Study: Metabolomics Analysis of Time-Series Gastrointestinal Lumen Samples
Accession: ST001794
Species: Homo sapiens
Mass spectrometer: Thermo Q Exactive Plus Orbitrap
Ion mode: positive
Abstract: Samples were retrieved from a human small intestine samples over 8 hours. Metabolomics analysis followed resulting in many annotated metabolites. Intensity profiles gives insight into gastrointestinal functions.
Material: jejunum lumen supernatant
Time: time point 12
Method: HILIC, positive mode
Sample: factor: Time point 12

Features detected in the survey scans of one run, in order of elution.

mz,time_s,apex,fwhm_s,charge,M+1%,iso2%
206.1527,554,6.2e5,5,2,22,-
204.0986,554,1.8e6,3,1,10,-
122.0967,554,8.7e5,10,-,-,-
226.0803,554,7.1e5,3,-,-,-
83.0606,554,7.0e5,2,-,-,-
214.0308,554,5.9e5,5,-,-,-
615.3477,554,2.9e5,3,1,27,-
186.0880,554,2.5e5,3,-,-,-
207.0981,555,1.2e6,4,1,9,-
249.1088,555,1.0e6,3,-,-,-
278.1542,555,6.0e5,3,1,21,-
187.0718,555,4.4e5,3,-,-,-
231.0991,555,4.0e5,3,-,-,-
239.0143,555,3.5e5,6,-,-,-
229.0804,555,3.1e5,4,-,-,-
271.0908,555,2.8e5,2,-,-,-
205.0826,555,9.9e5,5,1,10,-
372.1888,555,4.3e5,4,1,19,-
227.0646,555,2.8e5,5,-,-,-
102.1280,556,1.4e6,1,-,-,-
571.3214,556,1.0e6,4,1,35,4
286.1644,556,5.5e5,3,2,29,-
83.0606,556,6.4e5,3,-,-,-
179.1290,556,4.8e5,3,-,-,-
535.2889,557,2.5e6,3,1,29,5
274.1881,557,1.5e6,3,1,12,-
135.1019,557,5.7e5,74,-,-,-
88.0759,557,2.5e6,2,-,-,-
102.1280,557,1.4e6,3,-,-,-
356.1938,557,6.4e5,4,1,18,-
256.0912,557,5.7e5,3,-,-,-
347.1571,557,3.3e5,3,-,-,-
248.1248,557,1.8e6,3,1,9,-
234.1092,557,1.3e6,3,1,8,-
255.1459,557,1.0e6,5,1,11,-
327.1285,557,7.1e5,2,-,-,-
214.1492,557,6.0e5,5,-,-,-
270.1073,557,4.2e5,2,-,-,-
185.0539,557,3.7e5,2,-,-,-
319.1410,557,2.5e5,4,-,-,-
305.1464,558,1.5e6,3,1,11,-
163.0718,558,1.4e6,3,1,7,-
214.0347,558,6.0e5,6,-,-,-
246.1820,558,2.6e6,3,1,12,-
346.1730,558,7.3e5,3,-,-,-
137.0639,559,1.0e6,2,-,-,-
127.0392,559,4.8e5,1,1,9,-
750.3876,559,2.6e5,3,1,34,-
204.0985,559,1.5e6,3,1,10,-
276.1198,559,1.2e6,3,1,11,-
175.1446,559,1.1e6,3,-,-,-
522.2043,559,1.0e6,4,1,25,4
550.2357,559,8.1e5,3,1,23,-
97.0287,559,5.2e5,3,-,-,-
349.1727,559,5.1e5,3,-,-,-
145.0500,559,3.6e5,3,-,-,-
343.1246,559,3.3e5,3,-,-,-
85.0286,560,8.3e5,2,-,-,-
802.3440,560,7.0e5,4,2,83,-
325.1138,560,7.0e5,3,-,-,-
342.1403,560,2.5e5,3,-,-,-
344.1396,560,1.5e6,3,1,14,-
281.6593,560,9.1e5,5,2,26,-
371.6911,560,7.1e5,3,1,7,-
562.3110,560,6.7e5,4,1,29,-
238.0387,560,6.1e5,5,-,-,-
209.1291,560,4.0e5,5,-,-,-
641.2341,560,2.8e5,3,-,-,-
118.0656,561,2.1e6,2,-,-,-
277.1039,561,9.8e5,3,1,10,-
190.0828,561,3.9e5,2,-,-,-
742.3754,561,3.1e5,2,1,14,-
139.1233,561,1.7e6,15,-,-,-
83.0606,561,7.6e5,10,-,-,-
214.1469,561,6.3e5,7,-,-,-
347.2300,561,3.9e5,3,-,-,-
137.0640,562,2.3e6,11,-,-,-
118.0865,562,2.3e6,6,-,-,-
294.1127,562,2.0e6,3,1,10,-
360.1509,562,7.7e5,3,1,14,-
388.1825,562,6.3e5,3,1,14,-
365.1064,562,1.5e6,3,1,15,-
338.1832,563,1.4e6,3,1,16,-
470.1869,563,4.8e5,2,1,19,-
253.1302,563,1.6e6,7,1,11,-
102.1280,563,1.5e6,8,-,-,-
505.2264,563,9.9e5,3,1,25,-
448.2049,563,9.1e5,3,1,17,-
225.1238,563,5.3e5,5,1,18,-
527.2081,563,4.0e5,3,1,23,-
89.1075,564,7.1e5,3,-,-,-
235.0932,564,6.3e5,3,-,-,-
88.0759,564,2.5e6,10,-,-,-
118.0654,564,2.4e6,4,-,-,-
261.1201,564,2.6e5,3,-,-,-
256.0911,565,1.1e6,2,-,-,-
122.0967,565,8.3e5,4,-,-,-
204.0985,565,6.6e5,2,-,-,-
226.0802,565,3.3e5,2,-,-,-
163.0718,565,3.3e5,3,-,-,-
253.0860,565,3.1e5,5,-,-,-
262.1042,565,1.1e6,3,1,14,-
284.0861,565,5.0e5,2,-,-,-
310.1769,566,1.8e6,5,-,-,-
90.0915,566,9.9e5,2,-,-,-
503.7526,566,8.1e5,3,2,49,-
500.2839,566,5.4e5,3,1,22,-
436.2413,566,8.6e5,5,1,23,47
118.0654,567,2.1e6,2,-,-,-
305.1463,567,1.1e6,3,1,12,-
550.2358,567,5.1e5,3,1,27,-
390.2252,567,3.0e5,4,2,44,-
325.1136,567,2.9e5,3,-,-,-
280.0970,567,6.5e5,3,-,-,-
312.1674,567,5.5e5,3,-,-,-
327.1284,567,5.3e5,4,-,-,-
347.2299,567,4.8e5,4,1,17,-
324.1676,567,3.9e5,5,-,-,-
311.1807,567,3.2e5,5,-,-,-
258.1096,567,3.1e5,4,-,-,-
257.1250,567,2.5e5,2,-,-,-
90.0916,568,1.1e6,2,-,-,-
246.1820,568,8.5e5,4,1,12,-
297.1177,568,5.2e5,3,-,-,-
118.0865,568,2.4e6,4,-,-,-
102.1280,568,1.6e6,6,-,-,-
397.2385,568,9.7e5,3,2,34,-
360.1510,568,8.1e5,3,-,-,-
388.1824,568,6.0e5,3,-,-,-
88.1123,568,5.9e5,5,-,-,-
306.1305,568,3.0e5,3,-,-,-
365.1063,568,2.6e6,2,1,13,2
367.1985,568,3.1e5,2,-,-,-
118.0654,569,2.2e6,8,-,-,-
60.0447,569,6.8e5,18,-,-,-
561.3006,569,2.7e5,3,-,-,-
221.0774,569,2.5e5,2,-,-,-
510.7603,569,1.4e6,3,2,45,-
276.1197,569,1.3e6,3,1,10,-
766.3698,569,6.5e5,3,2,94,-
298.1018,569,4.4e5,3,-,-,-
284.0862,569,2.8e5,3,-,-,-
521.7512,570,3.0e5,3,2,53,-
446.2733,570,2.7e5,3,1,26,-
773.3803,570,2.7e5,3,1,46,-
110.0715,570,4.5e5,2,-,-,-
380.2042,570,3.0e5,4,2,40,-
256.0911,571,8.9e5,2,-,-,-
235.0933,571,4.8e5,4,-,-,-
234.1091,571,1.7e6,2,1,7,-
193.0824,571,1.1e6,2,-,-,-
115.1029,571,5.3e5,2,-,-,-
205.1554,571,5.1e5,5,-,-,-
75.1001,572,9.5e5,4,-,-,-
95.0494,572,5.5e5,18,-,-,-
214.0299,572,4.6e5,6,-,-,-
375.2248,572,4.2e5,3,1,22,-
190.0828,572,1.5e6,2,-,-,-
212.0651,572,7.4e5,2,-,-,-
283.1021,572,6.1e5,2,-,-,-
173.0562,572,3.9e5,2,-,-,-
178.0593,572,3.6e5,3,-,-,-
77.0387,573,1.7e6,9,-,-,-
261.1202,573,1.0e6,3,-,-,-
242.0752,573,5.7e5,2,-,-,-
110.0716,573,2.0e6,4,1,8,-
102.1280,573,1.5e6,2,-,-,-
90.0916,573,1.3e6,8,-,-,-
220.0935,573,1.1e6,3,-,-,-
115.1030,573,9.6e5,3,-,-,-
160.1023,573,9.4e5,4,-,-,-
428.1773,573,8.2e5,4,1,18,-
60.0447,573,6.0e5,7,-,-,-
587.3160,573,4.6e5,2,1,25,-
214.0710,573,3.6e5,4,-,-,-
386.1667,574,9.5e5,2,1,16,-
83.0606,574,7.6e5,26,1,5,-
404.2514,574,1.3e6,2,1,18,-
550.2357,574,1.1e6,2,1,22,-
406.1942,574,4.0e5,2,-,-,-
325.1136,574,3.1e5,3,-,-,-
85.0286,574,2.5e5,2,-,-,-
111.0920,575,2.2e6,4,-,-,-
257.1250,575,5.1e5,6,-,-,-
413.2153,575,4.5e5,3,-,-,-
409.7172,575,3.7e5,3,-,-,-
183.1608,575,2.9e5,5,-,-,-
176.1165,576,2.5e6,6,-,-,-
102.1280,576,1.5e6,5,-,-,-
214.1501,576,5.6e5,9,-,-,-
356.2755,576,1.6e6,3,1,11,-
371.2135,576,9.3e5,3,1,19,15
130.0978,576,7.6e5,5,-,-,-
116.0709,576,6.3e5,6,-,-,-
158.0928,576,6.3e5,6,1,8,-
523.3438,576,3.4e5,2,-,-,-
378.2573,576,2.8e5,2,-,-,-
70.0653,576,5.2e5,7,-,-,-
214.1445,576,5.1e5,7,-,-,-
292.1988,576,3.0e5,3,-,-,-
214.1023,577,1.1e6,130,-,-,-
197.1015,577,1.1e6,4,-,-,-
214.0302,577,5.1e5,6,-,-,-
77.0387,578,1.7e6,14,1,9,-
220.0935,578,3.9e5,2,-,-,-
294.1618,579,8.4e5,3,2,23,-
339.6648,579,6.5e5,3,2,37,-
411.7463,579,4.7e5,3,-,-,-
587.3157,579,2.7e5,4,-,-,-
272.1725,580,2.6e6,4,1,9,-
213.0988,580,1.6e6,5,-,-,-
75.1000,580,1.2e6,8,-,-,-
244.1663,580,9.1e5,4,1,16,-
651.2834,580,5.6e5,3,1,32,-
100.1123,580,5.5e5,76,-,-,-
247.1045,580,4.7e5,3,-,-,-
246.1821,580,4.7e5,3,-,-,-
532.2737,580,3.6e5,3,-,-,-
269.0864,580,2.7e5,2,-,-,-
178.0591,580,2.7e5,8,-,-,-
315.2031,580,2.6e5,5,-,-,-
72.0810,580,2.5e6,9,-,-,-
129.1025,580,1.7e6,2,-,-,-
91.1249,580,3.2e5,2,-,-,-
92.1312,581,1.1e6,3,-,-,-
148.1107,581,8.6e5,3,-,-,-
154.1571,581,4.8e5,3,-,-,-
293.2192,581,4.2e5,3,-,-,-
177.1453,581,3.2e5,3,-,-,-
101.1076,581,2.6e5,2,-,-,-
169.0952,581,2.0e6,3,-,-,-
102.1280,581,1.6e6,4,-,-,-
163.1333,581,9.4e5,76,-,-,-
301.1880,581,4.7e5,3,-,-,-
191.0774,581,3.5e5,5,-,-,-
349.1381,581,3.3e5,3,-,-,-
90.0916,582,1.5e6,8,-,-,-
249.0964,582,2.6e5,2,-,-,-
423.2210,582,3.5e5,2,-,-,-
374.2153,582,2.9e5,2,-,-,-
88.1123,583,6.3e5,19,-,-,-
277.1151,583,5.6e5,3,-,-,-
367.1734,583,5.1e5,5,1,25,-
299.0970,583,3.3e5,2,-,-,-
302.1356,583,2.9e5,3,-,-,-
117.0994,583,2.1e6,3,-,-,-
72.0779,583,4.8e5,3,-,-,-
246.1569,583,1.9e6,3,-,-,-
548.2203,583,4.8e5,3,1,23,-
218.1505,584,1.2e6,5,1,10,-
221.0774,584,4.0e5,4,-,-,-
257.1251,585,3.3e5,5,-,-,-
111.0920,586,2.0e6,2,-,-,-
75.1001,586,1.2e6,2,-,-,-
284.1362,586,5.7e5,5,1,11,-
118.0865,586,2.6e6,10,-,-,-
139.1234,586,1.5e6,39,-,-,-
116.1073,586,7.9e5,20,-,-,-
214.0314,586,6.5e5,5,-,-,-
333.6648,586,6.3e5,3,2,37,-
102.1280,587,1.6e6,5,-,-,-
319.1622,587,5.8e5,4,1,14,-
276.1675,588,1.4e6,2,1,11,-
243.1095,588,9.7e5,3,1,10,-
358.2095,588,9.7e5,3,1,15,-
689.2129,588,2.6e6,2,1,26,8
214.1469,588,6.4e5,15,-,-,-
684.2571,588,3.6e5,2,1,22,-
248.1612,589,2.5e6,3,1,12,-
102.1280,589,1.6e6,4,-,-,-
360.1508,589,3.2e5,2,-,-,-
365.1063,590,7.0e5,3,-,-,-
145.9548,590,2.5e5,6,-,-,-
213.0989,590,7.9e5,5,-,-,-
139.9883,590,5.8e5,5,-,-,-
184.9861,591,1.7e6,6,1,6,40
143.9594,591,6.8e5,5,-,-,-
140.9962,591,3.6e5,6,-,-,-
116.9722,591,3.5e5,5,-,-,-
114.0917,592,5.6e5,22,-,-,-
294.1490,592,2.9e5,3,-,-,-
462.2570,592,3.1e5,3,1,11,-
118.0654,593,2.3e6,4,-,-,-
111.0920,593,2.0e6,6,-,-,-
122.0967,593,7.3e5,9,-,-,-
684.2574,593,4.6e5,3,1,28,-
243.1095,594,5.3e5,4,-,-,-
204.1348,594,5.1e5,4,-,-,-
461.2731,594,2.8e5,3,-,-,-
232.1414,594,2.8e5,5,-,-,-
270.1205,594,7.7e5,4,1,12,-
60.0447,594,7.6e5,5,-,-,-
118.0654,595,2.1e6,9,-,-,-
276.1564,595,3.5e5,4,-,-,-
88.1123,596,6.1e5,4,-,-,-
83.0606,596,5.5e5,5,-,-,-
275.1722,596,4.8e5,3,-,-,-
688.2917,596,3.2e5,2,1,30,-
122.0967,597,7.2e5,4,-,-,-
60.0448,597,6.3e5,5,-,-,-
134.1179,597,3.4e5,55,-,-,-
102.1280,597,1.8e6,7,-,-,-
689.2132,597,1.7e6,3,1,25,-
262.1519,597,8.8e5,4,1,16,-
327.1422,597,7.3e5,4,1,14,-
684.2577,597,2.9e5,3,1,28,-
111.0920,598,1.9e6,12,-,-,-
118.0865,598,2.6e6,9,-,-,-
88.0760,598,2.4e6,3,-,-,-
234.1455,598,1.1e6,3,1,11,-
214.0305,598,5.9e5,2,-,-,-
77.0387,599,1.9e6,10,-,-,-
261.1566,600,1.1e6,5,1,11,-
214.1487,600,6.7e5,10,-,-,-
289.1626,601,5.8e5,4,-,-,-
245.0571,601,5.8e5,4,-,-,-
241.0316,602,7.0e5,3,-,-,-
118.0654,602,2.2e6,3,-,-,-
77.0387,603,1.6e6,5,-,-,-
102.1280,604,1.7e6,5,-,-,-
83.0606,604,5.9e5,18,-,-,-
115.1233,605,7.1e5,41,1,10,-
331.1487,605,3.1e5,5,-,-,-
88.1123,607,6.4e5,11,-,-,-
214.1451,607,5.5e5,7,-,-,-
152.0364,607,1.3e6,4,1,9,6
111.0098,607,1.1e6,4,-,-,-
169.0462,607,1.1e6,4,1,12,17
129.0204,607,8.7e5,5,-,-,-
265.0164,607,7.4e5,4,-,-,-
242.0004,607,7.0e5,3,1,23,29
214.0338,607,6.8e5,15,-,-,-
82.5372,607,5.4e5,4,-,-,-
146.0303,607,4.1e5,4,1,12,10
82.0140,607,3.0e5,4,-,-,-
223.9893,607,2.6e5,5,-,-,-
114.0039,607,2.5e5,3,-,-,-
116.1073,608,7.5e5,6,-,-,-
122.0967,608,7.7e5,12,-,-,-
118.0654,609,2.3e6,7,-,-,-
60.0447,609,9.1e5,28,-,-,-
77.0387,610,1.9e6,7,-,-,-
102.1280,610,1.7e6,8,-,-,-
88.1123,610,6.7e5,10,-,-,-
75.1000,610,1.1e6,4,-,-,-
111.0920,612,1.8e6,5,-,-,-
61.0400,612,3.1e5,39,-,-,-
111.0920,613,1.7e6,3,-,-,-
214.1092,613,3.1e5,40,-,-,-
214.1435,614,3.3e5,4,-,-,-
88.0759,614,2.6e6,7,-,-,-
118.0656,615,1.6e6,2,-,-,-
214.0710,615,4.0e5,13,-,-,-
77.0387,615,1.9e6,8,1,7,-
114.0917,615,5.7e5,23,-,-,-
118.0654,616,2.1e6,6,-,-,-
111.0920,616,1.7e6,9,-,-,-
214.1500,616,5.8e5,7,-,-,-
75.1000,616,1.1e6,5,-,-,-
471.2198,618,9.7e5,3,1,25,-
163.1333,621,1.0e6,45,-,-,-
84.9599,621,6.4e5,13,-,-,-
83.0606,621,4.8e5,5,-,-,-
214.1440,621,3.4e5,4,-,-,-
118.0865,622,2.5e6,2,-,-,-
139.1234,622,1.2e6,15,-,-,-
75.1000,622,1.0e6,5,-,-,-
102.1280,622,1.7e6,5,-,-,-
88.1123,622,6.6e5,5,1,6,-
83.0606,622,4.9e5,41,-,-,-
88.0760,623,2.7e6,3,-,-,-
118.0654,623,2.0e6,10,-,-,-
101.0793,623,4.7e5,74,-,-,-
84.9599,624,8.8e5,2,-,-,-
75.1000,624,9.6e5,2,-,-,-
77.0387,625,1.9e6,7,1,8,-
77.0386,627,1.9e6,1,1,8,-
102.1280,627,1.7e6,4,-,-,-
111.0920,627,1.6e6,9,-,-,-
232.9291,627,3.4e5,14,-,-,-
167.0133,628,2.1e6,19,-,-,-
122.0967,628,7.5e5,10,-,-,-
214.0355,628,5.8e5,10,-,-,-
143.9972,628,1.2e6,19,1,3,-
255.9451,628,3.5e5,13,-,-,-
88.1123,629,6.8e5,4,-,-,-
214.9179,629,4.4e5,16,-,-,-
60.0448,630,7.6e5,4,-,-,-
88.1123,631,6.5e5,2,-,-,-
214.1439,631,4.1e5,2,-,-,-
102.1280,631,1.7e6,4,-,-,-
100.1123,631,4.3e5,150,-,-,-
214.1474,632,7.2e5,33,-,-,-
122.0967,632,7.2e5,6,-,-,-
185.0241,632,2.9e5,12,-,-,-
214.1023,633,1.3e6,34,-,-,-
118.0865,633,2.4e6,8,-,-,-
60.0447,633,7.1e5,2,-,-,-
102.1280,634,1.8e6,6,1,9,-
111.0920,635,1.4e6,4,-,-,-
